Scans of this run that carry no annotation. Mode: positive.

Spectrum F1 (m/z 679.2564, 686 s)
| m/z | rel. int. |
|---|---|
| 365.1383 | 100 |
| 677.1266 | 69 |
| 676.7925 | 57 |
| 337.1064 | 46 |
| 677.4619 | 43 |
| 366.1425 | 28 |
| 338.1093 | 13 |
| 226.9548 | 4 |
| 676.5626 | 3 |
| 438.2914 | 3 |
| 380.2502 | 3 |

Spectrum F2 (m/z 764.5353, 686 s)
| m/z | rel. int. |
|---|---|
| 764.5352 | 100 |
| 226.9523 | 4 |
| 762.7592 | 2 |
| 667.7972 | 2 |
| 763.0176 | 2 |
| 101.0711 | 2 |
| 667.4688 | 2 |
| 762.6317 | 2 |
| 762.5658 | 2 |
| 761.6136 | 1 |
| 687.1552 | 1 |
| 761.5369 | 1 |
| 496.3315 | 1 |
| 467.3148 | 1 |

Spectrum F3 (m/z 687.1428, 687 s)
| m/z | rel. int. |
|---|---|
| 687.1429 | 100 |
| 667.4613 | 19 |
| 667.7963 | 18 |
| 668.1307 | 10 |
| 685.4417 | 7 |
| 668.4643 | 4 |
| 668.7978 | 1 |
| 685.5283 | 1 |
| 679.4684 | 1 |
| 447.2953 | 1 |
| 685.2140 | 1 |

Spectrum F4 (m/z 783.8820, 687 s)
| m/z | rel. int. |
|---|---|
| 783.8815 | 100 |
| 764.5284 | 2 |
| 780.2056 | 2 |
| 764.8652 | 1 |
| 764.1947 | 1 |
| 780.5342 | 1 |
| 438.2946 | 1 |
| 467.3120 | 1 |
| 496.3310 | 1 |
| 716.5212 | 1 |
| 525.3575 | 1 |
| 226.9540 | 1 |
| 409.2704 | 1 |
| 525.8547 | 1 |

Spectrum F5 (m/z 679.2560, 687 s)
| m/z | rel. int. |
|---|---|
| 365.1386 | 100 |
| 677.1270 | 56 |
| 676.7923 | 54 |
| 337.1069 | 52 |
| 677.4609 | 37 |
| 366.1416 | 25 |
| 338.1100 | 8 |
| 438.2913 | 6 |
| 467.3151 | 6 |
| 409.2694 | 5 |
| 380.2518 | 4 |
| 676.5599 | 4 |
| 367.1453 | 3 |
| 496.3372 | 3 |

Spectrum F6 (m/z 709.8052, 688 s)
| m/z | rel. int. |
|---|---|
| 365.1379 | 100 |
| 687.1423 | 92 |
| 686.8095 | 87 |
| 687.4787 | 71 |
| 687.8132 | 39 |
| 707.4947 | 21 |
| 366.1398 | 20 |
| 667.7943 | 19 |
| 667.4602 | 16 |
| 688.1493 | 15 |
| 668.1306 | 11 |
| 686.4751 | 9 |
| 686.1384 | 8 |
| 688.4779 | 6 |

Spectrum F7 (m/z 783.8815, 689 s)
| m/z | rel. int. |
|---|---|
| 783.8816 | 100 |
| 764.8619 | 2 |
| 764.5375 | 2 |
| 764.2010 | 2 |
| 780.2065 | 1 |
| 780.5389 | 1 |
| 467.3142 | 1 |
| 554.3752 | 1 |
| 765.2025 | 1 |
| 779.8787 | 1 |
| 583.3922 | 1 |
| 380.2503 | 1 |
| 496.3292 | 1 |
| 447.2884 | 1 |

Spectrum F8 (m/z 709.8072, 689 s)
| m/z | rel. int. |
|---|---|
| 687.1426 | 100 |
| 686.8082 | 98 |
| 687.4772 | 63 |
| 365.1385 | 47 |
| 687.8113 | 37 |
| 707.4941 | 12 |
| 688.1448 | 11 |
| 366.1401 | 11 |
| 667.7941 | 8 |
| 667.4581 | 8 |
| 686.1438 | 5 |
| 686.4716 | 5 |
| 688.4775 | 4 |
| 668.1326 | 4 |

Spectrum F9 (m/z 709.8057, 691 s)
| m/z | rel. int. |
|---|---|
| 687.1422 | 100 |
| 686.8083 | 92 |
| 687.4773 | 68 |
| 687.8129 | 35 |
| 365.1380 | 28 |
| 688.1463 | 13 |
| 707.4925 | 9 |
| 366.1421 | 7 |
| 688.4832 | 4 |
| 667.4613 | 4 |
| 686.4712 | 4 |

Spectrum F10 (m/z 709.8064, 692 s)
| m/z | rel. int. |
|---|---|
| 687.1425 | 100 |
| 686.8083 | 96 |
| 687.4771 | 65 |
| 687.8113 | 32 |
| 365.1389 | 20 |
| 688.1465 | 12 |
| 707.4963 | 6 |
| 366.1404 | 5 |
| 688.4795 | 4 |

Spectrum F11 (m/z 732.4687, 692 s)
| m/z | rel. int. |
|---|---|
| 687.1432 | 100 |
| 686.8080 | 88 |
| 687.4777 | 56 |
| 730.5019 | 45 |
| 730.1651 | 43 |
| 730.8322 | 35 |
| 687.8091 | 31 |
| 688.1463 | 15 |
| 226.9526 | 8 |
| 729.4874 | 6 |
| 729.7419 | 5 |
| 730.0015 | 4 |
| 729.8183 | 4 |
| 710.8182 | 4 |

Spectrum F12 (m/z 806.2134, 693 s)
| m/z | rel. int. |
|---|---|
| 783.8810 | 100 |
| 783.5464 | 79 |
| 784.2124 | 76 |
| 784.5500 | 46 |
| 784.8833 | 21 |
| 226.9528 | 9 |
| 785.2119 | 8 |
| 803.2181 | 6 |
| 802.8962 | 6 |
| 802.5540 | 6 |
| 687.1505 | 5 |
| 686.8033 | 3 |
| 803.5652 | 3 |
| 265.9647 | 3 |

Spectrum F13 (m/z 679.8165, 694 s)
| m/z | rel. int. |
|---|---|
| 365.1376 | 100 |
| 337.1064 | 47 |
| 366.1405 | 21 |
| 438.2902 | 16 |
| 467.3125 | 15 |
| 409.2701 | 14 |
| 677.1273 | 14 |
| 496.3327 | 12 |
| 676.7905 | 12 |
| 677.4611 | 12 |
| 380.2487 | 11 |
| 447.2940 | 9 |
| 338.1105 | 8 |
| 525.3538 | 8 |

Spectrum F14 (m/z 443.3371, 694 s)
| m/z | rel. int. |
|---|---|
| 443.3362 | 100 |
| 179.0680 | 7 |
| 389.1741 | 6 |
| 333.1077 | 6 |
| 337.1056 | 4 |
| 259.0341 | 4 |
| 315.0958 | 3 |
| 441.3216 | 3 |
| 390.1733 | 2 |
| 233.0807 | 2 |
| 177.0325 | 2 |
| 90.9767 | 2 |
| 343.1584 | 1 |
| 389.1160 | 1 |

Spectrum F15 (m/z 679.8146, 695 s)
| m/z | rel. int. |
|---|---|
| 365.1375 | 100 |
| 337.1063 | 48 |
| 366.1411 | 25 |
| 438.2916 | 20 |
| 467.3113 | 17 |
| 409.2703 | 16 |
| 496.3328 | 15 |
| 447.2953 | 15 |
| 380.2499 | 10 |
| 338.1090 | 10 |
| 525.3525 | 9 |
| 389.2523 | 9 |
| 496.8349 | 9 |
| 438.7924 | 9 |

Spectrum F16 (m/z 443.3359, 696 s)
| m/z | rel. int. |
|---|---|
| 443.3369 | 100 |
| 389.1750 | 10 |
| 315.0963 | 6 |
| 179.0693 | 5 |
| 441.3242 | 4 |
| 333.1103 | 3 |
| 337.1069 | 3 |
| 259.0321 | 2 |
| 343.1655 | 2 |
| 177.0281 | 2 |

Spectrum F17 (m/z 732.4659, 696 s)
| m/z | rel. int. |
|---|---|
| 687.1429 | 100 |
| 686.8089 | 95 |
| 687.4771 | 58 |
| 730.4971 | 36 |
| 687.8101 | 31 |
| 730.1650 | 29 |
| 730.8323 | 23 |
| 688.1429 | 12 |
| 226.9528 | 6 |
| 706.1585 | 4 |
| 706.4926 | 3 |

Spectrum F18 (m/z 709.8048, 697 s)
| m/z | rel. int. |
|---|---|
| 687.1429 | 100 |
| 686.8080 | 92 |
| 687.4766 | 65 |
| 687.8114 | 33 |
| 688.1447 | 14 |
| 365.1374 | 10 |
| 688.4801 | 4 |
| 707.4951 | 3 |

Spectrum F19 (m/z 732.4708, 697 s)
| m/z | rel. int. |
|---|---|
| 687.1432 | 100 |
| 686.8084 | 95 |
| 687.4769 | 67 |
| 730.4990 | 48 |
| 687.8140 | 38 |
| 730.1645 | 37 |
| 730.8314 | 26 |
| 688.1481 | 16 |
| 226.9527 | 6 |
| 688.4849 | 5 |
| 706.1569 | 4 |
| 706.4827 | 4 |
| 706.8186 | 4 |
| 729.7401 | 4 |

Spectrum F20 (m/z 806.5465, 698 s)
| m/z | rel. int. |
|---|---|
| 783.8813 | 100 |
| 783.5472 | 90 |
| 784.2165 | 70 |
| 784.5490 | 38 |
| 784.8856 | 14 |
| 785.2252 | 8 |
| 226.9518 | 7 |
| 687.1419 | 7 |
| 686.8126 | 6 |
| 803.2336 | 5 |
| 802.8926 | 4 |
| 265.9643 | 4 |
| 803.5644 | 3 |

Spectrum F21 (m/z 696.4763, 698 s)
| m/z | rel. int. |
|---|---|
| 696.4756 | 100 |
| 226.9526 | 14 |
| 693.5757 | 11 |
| 631.4751 | 10 |
| 693.4750 | 9 |
| 692.8165 | 7 |
| 693.1408 | 7 |
| 680.7195 | 6 |
| 467.3136 | 5 |
| 680.4767 | 5 |
| 632.4865 | 5 |
| 680.8022 | 5 |
| 679.4696 | 5 |
| 692.4724 | 4 |

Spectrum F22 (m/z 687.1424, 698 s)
| m/z | rel. int. |
|---|---|
| 687.1421 | 100 |
| 686.8077 | 92 |
| 687.4768 | 66 |
| 686.4791 | 1 |

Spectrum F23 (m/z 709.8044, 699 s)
| m/z | rel. int. |
|---|---|
| 687.1431 | 100 |
| 686.8081 | 92 |
| 687.4768 | 67 |
| 687.8121 | 34 |
| 688.1461 | 13 |
| 365.1373 | 9 |
| 706.4883 | 7 |
| 706.1542 | 4 |
| 706.8235 | 4 |
| 688.4802 | 4 |

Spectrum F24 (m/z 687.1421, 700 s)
| m/z | rel. int. |
|---|---|
| 687.1418 | 100 |
| 686.8072 | 93 |
| 687.4760 | 68 |
| 686.4741 | 1 |

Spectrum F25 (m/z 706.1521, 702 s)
| m/z | rel. int. |
|---|---|
| 687.1420 | 100 |
| 686.8076 | 100 |
| 687.4763 | 56 |
| 706.1550 | 27 |
| 687.8104 | 24 |
| 365.1374 | 11 |
| 688.1446 | 8 |
| 226.9528 | 5 |

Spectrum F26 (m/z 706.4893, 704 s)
| m/z | rel. int. |
|---|---|
| 686.8071 | 100 |
| 687.1419 | 100 |
| 687.4760 | 54 |
| 706.4899 | 52 |
| 687.8102 | 23 |
| 365.1382 | 12 |
| 688.1440 | 9 |
| 226.9518 | 3 |

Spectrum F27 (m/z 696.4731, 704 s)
| m/z | rel. int. |
|---|---|
| 696.4758 | 100 |
| 629.4528 | 7 |
| 226.9531 | 7 |
| 680.7226 | 6 |
| 693.4760 | 5 |
| 680.4661 | 5 |
| 694.4777 | 4 |
| 438.2964 | 4 |
| 680.8002 | 4 |
| 496.3395 | 3 |
| 631.4642 | 3 |
| 680.9683 | 3 |
| 627.4451 | 3 |
| 681.1214 | 3 |

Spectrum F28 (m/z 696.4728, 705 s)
| m/z | rel. int. |
|---|---|
| 696.4760 | 100 |
| 226.9505 | 9 |
| 693.4763 | 6 |
| 681.4871 | 5 |
| 216.9211 | 5 |
| 692.9805 | 5 |
| 629.4558 | 5 |
| 233.0761 | 5 |
| 680.7252 | 5 |
| 680.7979 | 4 |
| 681.1476 | 4 |
| 496.3334 | 4 |
| 694.5718 | 4 |
| 438.2858 | 4 |

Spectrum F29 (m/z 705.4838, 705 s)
| m/z | rel. int. |
|---|---|
| 687.1422 | 100 |
| 686.8067 | 95 |
| 687.4764 | 53 |
| 687.8102 | 18 |
| 705.4835 | 17 |
| 365.1363 | 17 |
| 226.9523 | 11 |
| 688.1469 | 6 |
| 366.1413 | 4 |

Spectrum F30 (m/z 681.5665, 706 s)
| m/z | rel. int. |
|---|---|
| 365.1377 | 100 |
| 681.5684 | 56 |
| 337.1057 | 46 |
| 366.1413 | 23 |
| 467.3131 | 15 |
| 438.2906 | 12 |
| 338.1088 | 12 |
| 409.2701 | 11 |
| 496.3358 | 10 |
| 380.2473 | 9 |
| 447.2947 | 8 |
| 438.7909 | 8 |
| 679.4681 | 7 |
| 389.2531 | 7 |

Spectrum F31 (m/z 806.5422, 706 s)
| m/z | rel. int. |
|---|---|
| 783.8797 | 100 |
| 783.5451 | 85 |
| 784.2147 | 69 |
| 784.5478 | 44 |
| 784.8817 | 19 |
| 803.2261 | 15 |
| 802.8940 | 12 |
| 803.5636 | 10 |
| 226.9513 | 8 |
| 785.2197 | 5 |
| 803.8958 | 5 |
| 804.2243 | 3 |
| 687.1371 | 3 |

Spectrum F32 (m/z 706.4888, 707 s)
| m/z | rel. int. |
|---|---|
| 706.4899 | 100 |
| 687.1420 | 52 |
| 686.8067 | 48 |
| 687.4748 | 27 |
| 687.8106 | 13 |
| 365.1370 | 10 |
| 688.1424 | 5 |
| 226.9519 | 3 |
| 366.1393 | 2 |

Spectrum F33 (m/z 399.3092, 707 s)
| m/z | rel. int. |
|---|---|
| 399.3102 | 100 |
| 129.9876 | 4 |
| 261.1113 | 4 |
| 397.2951 | 3 |
| 90.9763 | 2 |
| 158.9658 | 2 |
| 197.9735 | 2 |

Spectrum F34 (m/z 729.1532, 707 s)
| m/z | rel. int. |
|---|---|
| 706.1558 | 100 |
| 706.4894 | 95 |
| 706.8223 | 62 |
| 725.5919 | 45 |
| 687.1418 | 41 |
| 707.1587 | 34 |
| 686.8075 | 33 |
| 726.5963 | 31 |
| 687.4764 | 20 |
| 707.4905 | 12 |
| 727.6026 | 10 |
| 705.8154 | 10 |
| 687.8121 | 9 |
| 705.4822 | 8 |

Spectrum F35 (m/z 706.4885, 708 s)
| m/z | rel. int. |
|---|---|
| 706.4886 | 100 |
| 686.8063 | 22 |
| 687.1412 | 21 |
| 687.4755 | 12 |
| 365.1388 | 6 |
| 687.8105 | 6 |
| 226.9516 | 2 |
| 688.1441 | 2 |
| 366.1399 | 1 |
| 438.2874 | 1 |
| 158.9642 | 1 |

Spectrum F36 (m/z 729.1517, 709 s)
| m/z | rel. int. |
|---|---|
| 706.4891 | 100 |
| 706.1544 | 98 |
| 706.8241 | 65 |
| 707.1559 | 35 |
| 725.5951 | 30 |
| 726.5979 | 20 |
| 687.1417 | 18 |
| 686.8083 | 15 |
| 707.4916 | 15 |
| 687.4816 | 7 |
| 727.6016 | 7 |
| 705.4836 | 5 |
| 707.8263 | 5 |
| 705.8218 | 5 |

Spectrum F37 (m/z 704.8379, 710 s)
| m/z | rel. int. |
|---|---|
| 687.1421 | 100 |
| 686.8052 | 92 |
| 226.9520 | 54 |
| 365.1364 | 54 |
| 687.4742 | 40 |
| 687.8160 | 14 |
| 366.1429 | 10 |
| 158.9637 | 8 |
| 679.4669 | 8 |
| 467.3066 | 7 |
| 362.9269 | 7 |
| 505.3343 | 6 |
| 438.2896 | 6 |
| 496.3229 | 5 |

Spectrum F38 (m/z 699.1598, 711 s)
| m/z | rel. int. |
|---|---|
| 696.4703 | 100 |
| 696.1390 | 97 |
| 226.9513 | 86 |
| 696.8029 | 65 |
| 467.3120 | 40 |
| 697.1406 | 39 |
| 438.2899 | 36 |
| 158.9642 | 35 |
| 409.2699 | 33 |
| 496.3322 | 26 |
| 380.2477 | 23 |
| 525.3505 | 19 |
| 447.2964 | 18 |
| 389.2511 | 18 |

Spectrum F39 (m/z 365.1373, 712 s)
| m/z | rel. int. |
|---|---|
| 365.1373 | 100 |
| 90.9765 | 42 |
| 158.9644 | 20 |
| 243.1001 | 8 |
| 226.9528 | 7 |
| 363.2159 | 3 |
| 105.0335 | 3 |
| 363.1756 | 2 |
| 161.0186 | 2 |
| 163.0773 | 2 |

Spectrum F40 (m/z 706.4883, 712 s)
| m/z | rel. int. |
|---|---|
| 706.4886 | 100 |
| 686.8057 | 3 |
| 687.1406 | 3 |
| 365.1371 | 2 |
| 687.4753 | 2 |
| 226.9518 | 1 |
| 687.8103 | 1 |
| 366.1413 | 1 |

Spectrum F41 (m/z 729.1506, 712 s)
| m/z | rel. int. |
|---|---|
| 706.4886 | 100 |
| 706.1544 | 99 |
| 706.8233 | 65 |
| 707.1584 | 33 |
| 707.4917 | 14 |
| 725.5938 | 12 |
| 726.5968 | 8 |
| 707.8261 | 4 |
| 686.8061 | 3 |

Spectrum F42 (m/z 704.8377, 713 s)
| m/z | rel. int. |
|---|---|
| 226.9512 | 100 |
| 365.1365 | 98 |
| 686.8062 | 92 |
| 687.1413 | 84 |
| 687.4783 | 56 |
| 158.9642 | 26 |
| 366.1400 | 23 |
| 438.2886 | 22 |
| 409.2672 | 20 |
| 496.3298 | 17 |
| 362.9278 | 16 |
| 679.4600 | 15 |
| 389.2520 | 14 |
| 467.3127 | 14 |

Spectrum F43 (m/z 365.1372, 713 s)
| m/z | rel. int. |
|---|---|
| 365.1373 | 100 |
| 90.9770 | 38 |
| 158.9639 | 23 |
| 226.9525 | 5 |
| 161.0195 | 4 |
| 105.0350 | 4 |
| 363.2106 | 3 |
| 243.0956 | 3 |
| 163.0764 | 2 |

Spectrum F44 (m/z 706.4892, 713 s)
| m/z | rel. int. |
|---|---|
| 706.4883 | 100 |
| 365.1374 | 2 |
| 687.1414 | 1 |
| 686.8064 | 1 |
| 687.4769 | 1 |
| 226.9523 | 1 |

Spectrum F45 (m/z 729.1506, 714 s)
| m/z | rel. int. |
|---|---|
| 706.4879 | 100 |
| 706.1536 | 96 |
| 706.8228 | 61 |
| 707.1578 | 34 |
| 707.4906 | 13 |
| 725.5939 | 8 |
| 726.5986 | 7 |
| 707.8251 | 5 |

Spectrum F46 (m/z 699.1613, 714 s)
| m/z | rel. int. |
|---|---|
| 226.9515 | 100 |
| 438.2897 | 68 |
| 467.3097 | 66 |
| 409.2689 | 63 |
| 496.3299 | 49 |
| 380.2454 | 46 |
| 696.4780 | 40 |
| 447.2948 | 35 |
| 696.1354 | 35 |
| 525.3522 | 34 |
| 351.2268 | 31 |
| 389.2501 | 31 |
| 467.8149 | 28 |
| 696.8036 | 27 |

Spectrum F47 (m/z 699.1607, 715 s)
| m/z | rel. int. |
|---|---|
| 226.9519 | 100 |
| 438.2894 | 73 |
| 467.3098 | 67 |
| 409.2672 | 57 |
| 496.3289 | 49 |
| 380.2448 | 48 |
| 525.3513 | 39 |
| 447.2937 | 36 |
| 389.2551 | 33 |
| 117.0910 | 31 |
| 438.7924 | 30 |
| 696.4700 | 28 |
| 158.9649 | 28 |
| 696.1364 | 28 |

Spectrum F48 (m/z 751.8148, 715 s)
| m/z | rel. int. |
|---|---|
| 706.1542 | 100 |
| 706.4880 | 99 |
| 706.8230 | 71 |
| 707.1569 | 35 |
| 749.8425 | 34 |
| 749.5069 | 32 |
| 750.1755 | 26 |
| 707.4951 | 10 |
| 703.5307 | 6 |
| 725.4983 | 3 |

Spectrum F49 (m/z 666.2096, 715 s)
| m/z | rel. int. |
|---|---|
| 663.5558 | 100 |
| 666.2077 | 84 |
| 663.4664 | 71 |
| 664.5623 | 62 |
| 664.4708 | 40 |
| 226.9529 | 21 |
| 158.9658 | 11 |
| 663.9484 | 10 |
| 662.5831 | 10 |
| 663.2049 | 9 |
| 642.4313 | 8 |
| 663.6924 | 8 |
| 663.3962 | 7 |
| 664.1893 | 6 |

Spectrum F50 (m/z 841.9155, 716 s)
| m/z | rel. int. |
|---|---|
| 841.9230 | 100 |
| 226.9519 | 21 |
| 783.8772 | 8 |
| 362.9270 | 8 |
| 783.5441 | 5 |
| 430.9136 | 5 |
| 784.2125 | 4 |
| 706.1579 | 4 |
| 706.4899 | 3 |
| 706.8271 | 3 |
| 158.9636 | 2 |
| 707.1584 | 2 |
| 294.9377 | 2 |
| 157.1241 | 2 |

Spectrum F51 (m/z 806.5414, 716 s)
| m/z | rel. int. |
|---|---|
| 803.2244 | 100 |
| 783.8785 | 83 |
| 783.5441 | 79 |
| 803.5598 | 78 |
| 784.2153 | 64 |
| 802.8903 | 57 |
| 803.8952 | 42 |
| 784.5479 | 37 |
| 784.8835 | 16 |
| 804.2278 | 16 |
| 226.9525 | 15 |
| 785.2162 | 10 |
| 706.1569 | 8 |
| 265.9644 | 7 |

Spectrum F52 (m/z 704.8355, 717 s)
| m/z | rel. int. |
|---|---|
| 365.1368 | 100 |
| 226.9502 | 73 |
| 467.3088 | 31 |
| 438.2892 | 29 |
| 505.3344 | 24 |
| 686.8029 | 22 |
| 621.4221 | 21 |
| 366.1391 | 21 |
| 447.2945 | 20 |
| 409.2679 | 20 |
| 380.2444 | 19 |
| 687.1369 | 19 |
| 679.4601 | 19 |
| 496.3321 | 17 |

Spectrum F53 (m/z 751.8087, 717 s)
| m/z | rel. int. |
|---|---|
| 706.4863 | 100 |
| 706.1539 | 89 |
| 706.8213 | 55 |
| 707.1536 | 30 |
| 749.8441 | 29 |
| 750.1785 | 19 |
| 707.4882 | 18 |
| 749.5089 | 18 |
| 703.5273 | 12 |
| 704.5346 | 6 |
| 707.8251 | 4 |
| 725.8363 | 3 |

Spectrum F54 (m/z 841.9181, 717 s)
| m/z | rel. int. |
|---|---|
| 841.9194 | 100 |
| 226.9524 | 21 |
| 430.9131 | 6 |
| 362.9274 | 6 |
| 706.4866 | 5 |
| 783.8674 | 3 |
| 839.5799 | 3 |
| 706.8257 | 3 |
| 783.5472 | 3 |
| 784.2204 | 3 |
| 294.9386 | 3 |
| 158.9659 | 3 |
| 706.1546 | 2 |
| 703.5270 | 2 |

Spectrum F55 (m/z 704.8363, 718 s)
| m/z | rel. int. |
|---|---|
| 226.9514 | 100 |
| 365.1358 | 88 |
| 409.2695 | 31 |
| 438.2885 | 27 |
| 447.2937 | 26 |
| 158.9634 | 24 |
| 496.3326 | 23 |
| 525.3503 | 22 |
| 389.2522 | 22 |
| 621.4180 | 22 |
| 467.3109 | 20 |
| 679.4625 | 20 |
| 505.3398 | 19 |
| 701.4824 | 17 |

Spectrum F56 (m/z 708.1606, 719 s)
| m/z | rel. int. |
|---|---|
| 706.4877 | 100 |
| 706.1529 | 82 |

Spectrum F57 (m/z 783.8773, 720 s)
| m/z | rel. int. |
|---|---|
| 783.8782 | 100 |
| 706.1546 | 4 |
| 706.4893 | 3 |
| 706.8214 | 3 |
| 226.9502 | 2 |
| 707.1615 | 2 |
| 467.3136 | 1 |
| 438.2894 | 1 |
| 737.5072 | 1 |
| 554.3919 | 1 |
| 780.7709 | 1 |
| 781.5837 | 1 |
| 583.3934 | 1 |
| 679.4595 | 1 |

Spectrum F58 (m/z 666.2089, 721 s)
| m/z | rel. int. |
|---|---|
| 663.5544 | 100 |
| 666.2103 | 76 |
| 663.4657 | 56 |
| 664.5626 | 46 |
| 664.4693 | 29 |
| 226.9511 | 23 |
| 158.9632 | 11 |
| 662.5836 | 9 |
| 216.9212 | 5 |
| 663.9516 | 5 |
| 265.9624 | 4 |
| 663.3775 | 4 |
| 663.1978 | 3 |
| 663.6959 | 3 |

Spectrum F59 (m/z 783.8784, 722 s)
| m/z | rel. int. |
|---|---|
| 783.8770 | 100 |
| 706.1522 | 6 |
| 706.4823 | 5 |
| 706.8238 | 3 |
| 226.9520 | 2 |
| 707.1714 | 2 |
| 780.7641 | 1 |
| 445.2397 | 1 |
| 749.4456 | 1 |
| 781.0078 | 1 |
| 554.3717 | 1 |
| 759.5109 | 1 |
| 780.5187 | 1 |
| 438.2859 | 1 |

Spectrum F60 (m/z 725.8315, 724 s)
| m/z | rel. int. |
|---|---|
| 706.4875 | 100 |
| 706.1535 | 97 |
| 706.8223 | 56 |
| 707.1562 | 24 |
| 725.8333 | 16 |
| 707.4918 | 9 |

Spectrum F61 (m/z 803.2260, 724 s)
| m/z | rel. int. |
|---|---|
| 803.2253 | 100 |
| 783.8795 | 19 |
| 783.5448 | 17 |
| 784.2112 | 14 |
| 226.9519 | 10 |
| 784.5495 | 5 |
| 706.4906 | 4 |
| 706.1566 | 4 |
| 784.8862 | 2 |
| 706.8251 | 2 |
| 294.9409 | 2 |
| 158.9637 | 2 |
| 785.2249 | 1 |
| 409.2759 | 1 |

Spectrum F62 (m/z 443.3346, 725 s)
| m/z | rel. int. |
|---|---|
| 443.3360 | 100 |
| 389.1651 | 4 |
| 259.0351 | 3 |
| 315.0959 | 3 |
| 129.9886 | 2 |
| 333.1055 | 2 |
| 177.0275 | 2 |
| 158.9601 | 2 |

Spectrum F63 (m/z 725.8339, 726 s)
| m/z | rel. int. |
|---|---|
| 706.4880 | 100 |
| 706.1530 | 86 |
| 706.8224 | 51 |
| 725.8357 | 29 |
| 707.1573 | 24 |
| 707.4911 | 8 |

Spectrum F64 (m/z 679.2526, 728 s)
| m/z | rel. int. |
|---|---|
| 365.1369 | 100 |
| 337.1039 | 54 |
| 366.1413 | 25 |
| 338.1071 | 12 |
| 226.9505 | 9 |
| 665.9556 | 6 |
| 666.4583 | 5 |
| 609.4795 | 5 |
| 676.5545 | 4 |
| 666.2083 | 4 |
| 677.3640 | 3 |
| 677.4564 | 3 |

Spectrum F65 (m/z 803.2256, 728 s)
| m/z | rel. int. |
|---|---|
| 803.2253 | 100 |
| 783.8769 | 14 |
| 226.9511 | 11 |
| 783.5451 | 8 |
| 784.2086 | 6 |
| 283.0186 | 3 |
| 784.5445 | 3 |
| 158.9650 | 3 |
| 362.9300 | 3 |
| 706.4904 | 3 |
| 243.9447 | 2 |
| 706.1555 | 2 |
| 546.4897 | 1 |
| 784.8713 | 1 |

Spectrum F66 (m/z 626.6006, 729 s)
| m/z | rel. int. |
|---|---|
| 626.5988 | 100 |
| 623.0321 | 27 |
| 226.9519 | 17 |
| 319.3102 | 14 |
| 321.3273 | 14 |
| 624.0374 | 10 |
| 216.9228 | 7 |
| 158.9619 | 6 |
| 624.5878 | 5 |
| 306.2805 | 5 |
| 625.0391 | 4 |
| 320.3091 | 4 |
| 308.2998 | 4 |
| 541.0070 | 4 |

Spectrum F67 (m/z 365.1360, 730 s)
| m/z | rel. int. |
|---|---|
| 90.9763 | 100 |
| 158.9638 | 59 |
| 365.1356 | 37 |
| 226.9518 | 31 |
| 243.0954 | 6 |

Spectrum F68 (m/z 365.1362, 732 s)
| m/z | rel. int. |
|---|---|
| 90.9761 | 100 |
| 158.9640 | 70 |
| 365.1363 | 36 |
| 226.9521 | 28 |

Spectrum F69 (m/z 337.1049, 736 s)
| m/z | rel. int. |
|---|---|
| 337.1033 | 100 |
| 250.9384 | 29 |
| 158.9276 | 20 |
| 84.9584 | 18 |
| 194.9482 | 15 |
| 215.0228 | 14 |
| 232.9282 | 14 |
| 176.9388 | 12 |
| 222.9461 | 10 |
| 186.9252 | 9 |
| 214.9176 | 9 |
| 271.9071 | 7 |
| 179.0035 | 6 |
| 268.9509 | 6 |

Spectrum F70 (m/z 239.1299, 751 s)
| m/z | rel. int. |
|---|---|
| 105.0344 | 100 |
| 163.0765 | 20 |
| 197.0137 | 11 |
| 203.9402 | 9 |
| 169.9359 | 9 |
| 84.9612 | 7 |
| 204.9478 | 6 |
| 215.0260 | 6 |
| 183.9152 | 6 |
| 106.0366 | 5 |
| 236.9516 | 5 |
| 77.0395 | 5 |
| 186.9340 | 5 |
| 95.0498 | 4 |

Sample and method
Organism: Homo sapiens
Mass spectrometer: impact
This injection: method: C18 RP-UHPLC, positive mode, Bruker Maxis Impact; material: Stool
Title: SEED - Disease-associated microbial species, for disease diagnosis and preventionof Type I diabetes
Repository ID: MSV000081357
